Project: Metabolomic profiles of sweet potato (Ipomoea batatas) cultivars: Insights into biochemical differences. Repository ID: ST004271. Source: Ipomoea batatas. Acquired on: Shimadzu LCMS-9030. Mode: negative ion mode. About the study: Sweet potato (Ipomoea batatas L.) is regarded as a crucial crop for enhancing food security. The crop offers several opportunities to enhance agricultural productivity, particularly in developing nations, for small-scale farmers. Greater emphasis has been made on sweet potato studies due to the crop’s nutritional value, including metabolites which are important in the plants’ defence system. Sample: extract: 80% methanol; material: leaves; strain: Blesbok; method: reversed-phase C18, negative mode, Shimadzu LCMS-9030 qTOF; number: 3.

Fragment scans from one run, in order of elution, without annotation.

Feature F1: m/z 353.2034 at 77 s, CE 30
strong (>30%): 135.0449 179.0344 191.0560
medium (5-30%): 127.0389 134.0370

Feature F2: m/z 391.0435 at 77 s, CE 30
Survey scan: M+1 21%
strong (>30%): 216.9910

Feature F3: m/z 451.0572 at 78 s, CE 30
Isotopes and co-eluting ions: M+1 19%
strong (>30%): 179.0363 191.0576

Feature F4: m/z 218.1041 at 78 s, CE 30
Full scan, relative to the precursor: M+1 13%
strong (>30%): 188.0889

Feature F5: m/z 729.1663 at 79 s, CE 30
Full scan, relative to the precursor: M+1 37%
strong (>30%): 375.0710

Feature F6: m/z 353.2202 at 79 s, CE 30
strong (>30%): 135.0448 179.0346 191.0559
medium (5-30%): 134.0367
weak (<5%): 161.0239

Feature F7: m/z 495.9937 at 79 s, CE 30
strong (>30%): 217.9665

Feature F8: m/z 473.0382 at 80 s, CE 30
strong (>30%): 135.0449 179.0342 191.0549 375.0708
medium (5-30%): 173.0478 201.0158

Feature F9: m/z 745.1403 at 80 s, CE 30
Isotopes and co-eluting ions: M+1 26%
strong (>30%): 391.0433
medium (5-30%): 216.9955 353.0866 375.0717

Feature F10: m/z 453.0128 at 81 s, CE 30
strong (>30%): 262.9659

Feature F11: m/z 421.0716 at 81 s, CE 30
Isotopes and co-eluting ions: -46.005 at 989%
strong (>30%): 179.0354 201.0167 375.0689
medium (5-30%): 135.0448 157.0265 161.0253 173.0446

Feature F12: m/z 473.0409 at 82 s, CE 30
strong (>30%): 135.0443 179.0351 191.0546 375.0694

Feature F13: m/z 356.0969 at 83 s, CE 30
strong (>30%): 191.0585

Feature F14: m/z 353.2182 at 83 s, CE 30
strong (>30%): 135.0447 179.0348 191.0560
medium (5-30%): 134.0370
weak (<5%): 161.0238 173.0450

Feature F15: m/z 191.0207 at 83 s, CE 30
strong (>30%): 111.0082

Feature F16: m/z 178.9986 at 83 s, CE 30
strong (>30%): 134.0384

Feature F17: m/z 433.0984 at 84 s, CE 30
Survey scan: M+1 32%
strong (>30%): 168.0060
medium (5-30%): 124.0153 149.9963 433.0987

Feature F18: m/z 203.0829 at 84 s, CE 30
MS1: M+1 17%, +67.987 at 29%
strong (>30%): 116.0512

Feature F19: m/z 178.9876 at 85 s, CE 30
strong (>30%): 134.0374

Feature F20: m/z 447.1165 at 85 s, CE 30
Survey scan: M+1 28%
strong (>30%): 152.0117 447.1165

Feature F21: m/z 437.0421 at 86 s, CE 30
strong (>30%): 135.0443 179.0315 216.9902 391.0401
medium (5-30%): 101.0928

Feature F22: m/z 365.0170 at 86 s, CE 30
strong (>30%): 210.9921

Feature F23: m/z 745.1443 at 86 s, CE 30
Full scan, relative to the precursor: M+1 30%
strong (>30%): 375.0705 391.0449
medium (5-30%): 353.0909

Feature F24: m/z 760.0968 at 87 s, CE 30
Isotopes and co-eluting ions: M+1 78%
strong (>30%): 407.0068 408.0180

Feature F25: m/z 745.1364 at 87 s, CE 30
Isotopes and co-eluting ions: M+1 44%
strong (>30%): 391.0445
medium (5-30%): 346.1180 353.0878 375.0706 397.9525

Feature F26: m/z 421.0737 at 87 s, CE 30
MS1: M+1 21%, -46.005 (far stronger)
strong (>30%): 179.0343 201.0167 375.0703
medium (5-30%): 135.0449 157.0243 259.0335

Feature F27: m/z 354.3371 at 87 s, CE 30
strong (>30%): 135.0447 136.0482 180.0381 191.0560 192.0598
medium (5-30%): 127.0399 134.0356 162.0273 173.0457 179.0347

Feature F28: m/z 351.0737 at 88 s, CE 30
strong (>30%): 133.0293

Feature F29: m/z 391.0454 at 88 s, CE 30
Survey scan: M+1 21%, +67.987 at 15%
strong (>30%): 135.0450 179.0332 216.9912

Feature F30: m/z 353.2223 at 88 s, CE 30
strong (>30%): 135.0447 179.0349 191.0560
medium (5-30%): 134.0368
weak (<5%): 135.1167

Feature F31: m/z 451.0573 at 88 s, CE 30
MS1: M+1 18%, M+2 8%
strong (>30%): 191.0567
medium (5-30%): 135.0446 179.0350 192.9832

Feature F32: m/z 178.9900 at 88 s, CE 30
strong (>30%): 134.0365

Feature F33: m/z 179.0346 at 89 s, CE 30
strong (>30%): 135.0454

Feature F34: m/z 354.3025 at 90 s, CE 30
strong (>30%): 135.0442 136.0481 180.0377 191.0559 192.0597
medium (5-30%): 127.0391 134.0372 179.0352
weak (<5%): 111.0451

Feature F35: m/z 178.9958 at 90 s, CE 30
strong (>30%): 135.0438

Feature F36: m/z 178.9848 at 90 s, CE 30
strong (>30%): 135.0444

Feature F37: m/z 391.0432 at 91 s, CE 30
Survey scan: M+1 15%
strong (>30%): 135.0456 173.0007 216.9912
medium (5-30%): 134.0372 179.0339 193.8309 208.9667

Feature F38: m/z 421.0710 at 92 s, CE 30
strong (>30%): 179.0345 201.0166 375.0685
medium (5-30%): 135.0458 157.0266 243.0301 259.0303

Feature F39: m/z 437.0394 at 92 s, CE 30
strong (>30%): 179.0348 216.9850 234.9907 275.0066 275.0246 391.0388

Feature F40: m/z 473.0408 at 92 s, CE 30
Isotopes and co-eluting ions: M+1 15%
strong (>30%): 191.0557 375.0696
medium (5-30%): 179.0342 201.0191

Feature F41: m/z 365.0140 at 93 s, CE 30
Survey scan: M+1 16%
strong (>30%): 109.0303 119.0487 120.9965 153.0190 210.9912

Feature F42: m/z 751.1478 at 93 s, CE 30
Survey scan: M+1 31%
strong (>30%): 375.0696

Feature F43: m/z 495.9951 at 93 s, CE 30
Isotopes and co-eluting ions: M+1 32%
strong (>30%): 217.9652

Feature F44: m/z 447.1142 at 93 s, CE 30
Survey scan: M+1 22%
strong (>30%): 152.0124 447.1197
medium (5-30%): 330.2358

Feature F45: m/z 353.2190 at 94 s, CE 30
strong (>30%): 135.0447 179.0347 191.0559
medium (5-30%): 134.0368

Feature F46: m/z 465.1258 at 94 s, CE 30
strong (>30%): 135.0440 179.0353 191.0586 201.0177 233.0696 375.0701
medium (5-30%): 125.0204

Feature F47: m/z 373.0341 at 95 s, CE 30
strong (>30%): 149.0599 233.0457

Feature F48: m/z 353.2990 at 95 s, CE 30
strong (>30%): 135.0447 179.0346 191.0559
medium (5-30%): 134.0367

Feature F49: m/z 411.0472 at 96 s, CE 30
strong (>30%): 179.0337 201.0157 375.0704

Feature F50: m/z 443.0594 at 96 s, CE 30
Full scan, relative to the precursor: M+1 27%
strong (>30%): 191.0565 201.0167 375.0704

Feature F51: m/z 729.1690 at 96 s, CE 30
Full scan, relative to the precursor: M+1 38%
strong (>30%): 375.0700

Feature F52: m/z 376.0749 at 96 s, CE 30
strong (>30%): 201.0166 202.0208

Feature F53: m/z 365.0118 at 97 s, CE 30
strong (>30%): 109.0292 210.9915

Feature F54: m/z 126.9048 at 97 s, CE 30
strong (>30%): 122.6677 126.9055

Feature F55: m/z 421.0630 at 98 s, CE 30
strong (>30%): 179.0350 201.0167 375.0717
medium (5-30%): 201.0919

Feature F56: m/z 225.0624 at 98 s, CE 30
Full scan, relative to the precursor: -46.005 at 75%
strong (>30%): 136.1319

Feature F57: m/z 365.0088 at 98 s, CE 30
strong (>30%): 120.9969 153.0185

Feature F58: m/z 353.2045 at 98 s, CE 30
strong (>30%): 135.0447 179.0350 191.0561
medium (5-30%): 134.0369

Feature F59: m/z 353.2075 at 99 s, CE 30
strong (>30%): 135.0447 179.0345 191.0560
medium (5-30%): 134.0369
weak (<5%): 161.0243

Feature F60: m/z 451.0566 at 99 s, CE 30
strong (>30%): 191.0565

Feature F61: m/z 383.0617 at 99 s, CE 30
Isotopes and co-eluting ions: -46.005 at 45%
strong (>30%): 149.0608 219.0321
medium (5-30%): 116.9730

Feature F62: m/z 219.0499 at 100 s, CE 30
strong (>30%): 128.9459

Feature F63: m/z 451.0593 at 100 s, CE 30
strong (>30%): 135.0447

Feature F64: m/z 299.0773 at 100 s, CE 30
strong (>30%): 137.0241

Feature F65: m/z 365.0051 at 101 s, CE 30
strong (>30%): 153.0189 210.9902

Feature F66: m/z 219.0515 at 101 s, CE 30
strong (>30%): 133.3364

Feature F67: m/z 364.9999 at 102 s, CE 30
strong (>30%): 153.0198

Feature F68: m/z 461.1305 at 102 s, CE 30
strong (>30%): 167.0345

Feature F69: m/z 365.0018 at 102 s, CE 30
strong (>30%): 119.0502

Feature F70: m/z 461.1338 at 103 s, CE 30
strong (>30%): 167.0325

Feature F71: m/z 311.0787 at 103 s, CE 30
strong (>30%): 173.0465

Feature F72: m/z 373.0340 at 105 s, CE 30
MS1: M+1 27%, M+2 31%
strong (>30%): 149.0624 193.0538

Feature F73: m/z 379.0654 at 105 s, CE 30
strong (>30%): 173.0451

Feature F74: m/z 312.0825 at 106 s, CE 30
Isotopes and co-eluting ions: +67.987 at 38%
strong (>30%): 173.0449

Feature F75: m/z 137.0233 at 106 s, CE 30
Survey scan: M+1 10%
strong (>30%): 108.0200

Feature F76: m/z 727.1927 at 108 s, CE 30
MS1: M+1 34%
strong (>30%): 199.0236 217.0335 709.1837

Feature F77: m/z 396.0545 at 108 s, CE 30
strong (>30%): 173.0458

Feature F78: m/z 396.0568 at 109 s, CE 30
strong (>30%): 173.0447

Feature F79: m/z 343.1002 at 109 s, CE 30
strong (>30%): 121.0266 163.0271

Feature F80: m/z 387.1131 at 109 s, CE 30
strong (>30%): 135.0450

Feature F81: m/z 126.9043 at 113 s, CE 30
strong (>30%): 126.9045

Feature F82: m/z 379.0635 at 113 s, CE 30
strong (>30%): 173.0461

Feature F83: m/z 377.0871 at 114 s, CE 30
strong (>30%): 179.0361

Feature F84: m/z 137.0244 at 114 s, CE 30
strong (>30%): 108.0213

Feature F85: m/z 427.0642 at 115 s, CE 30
strong (>30%): 135.0443 271.0974

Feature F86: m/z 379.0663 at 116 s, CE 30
strong (>30%): 173.0455
medium (5-30%): 135.0447

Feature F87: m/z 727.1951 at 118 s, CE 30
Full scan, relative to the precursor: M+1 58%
strong (>30%): 199.0242

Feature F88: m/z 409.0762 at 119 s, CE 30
strong (>30%): 191.0512

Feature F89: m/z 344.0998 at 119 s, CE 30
strong (>30%): 342.1175

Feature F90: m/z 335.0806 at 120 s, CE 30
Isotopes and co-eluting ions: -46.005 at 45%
strong (>30%): 151.0857

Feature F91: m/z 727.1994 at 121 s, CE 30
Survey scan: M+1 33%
strong (>30%): 126.6182 131.2417 146.1071 175.0233 387.0908

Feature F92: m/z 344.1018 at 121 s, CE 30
strong (>30%): 136.0395

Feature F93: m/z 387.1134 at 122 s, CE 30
strong (>30%): 135.0452

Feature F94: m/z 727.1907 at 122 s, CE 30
strong (>30%): 113.0233 727.1904

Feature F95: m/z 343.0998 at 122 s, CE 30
strong (>30%): 135.0447

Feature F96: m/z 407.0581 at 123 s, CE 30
strong (>30%): 175.0255 177.0186

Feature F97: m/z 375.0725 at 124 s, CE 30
strong (>30%): 177.0190

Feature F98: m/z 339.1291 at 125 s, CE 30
strong (>30%): 177.0189
medium (5-30%): 133.0294

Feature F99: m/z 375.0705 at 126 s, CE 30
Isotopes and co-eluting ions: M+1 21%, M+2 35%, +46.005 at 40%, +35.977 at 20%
strong (>30%): 177.0190

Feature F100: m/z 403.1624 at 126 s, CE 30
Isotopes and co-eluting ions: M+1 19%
strong (>30%): 402.6648
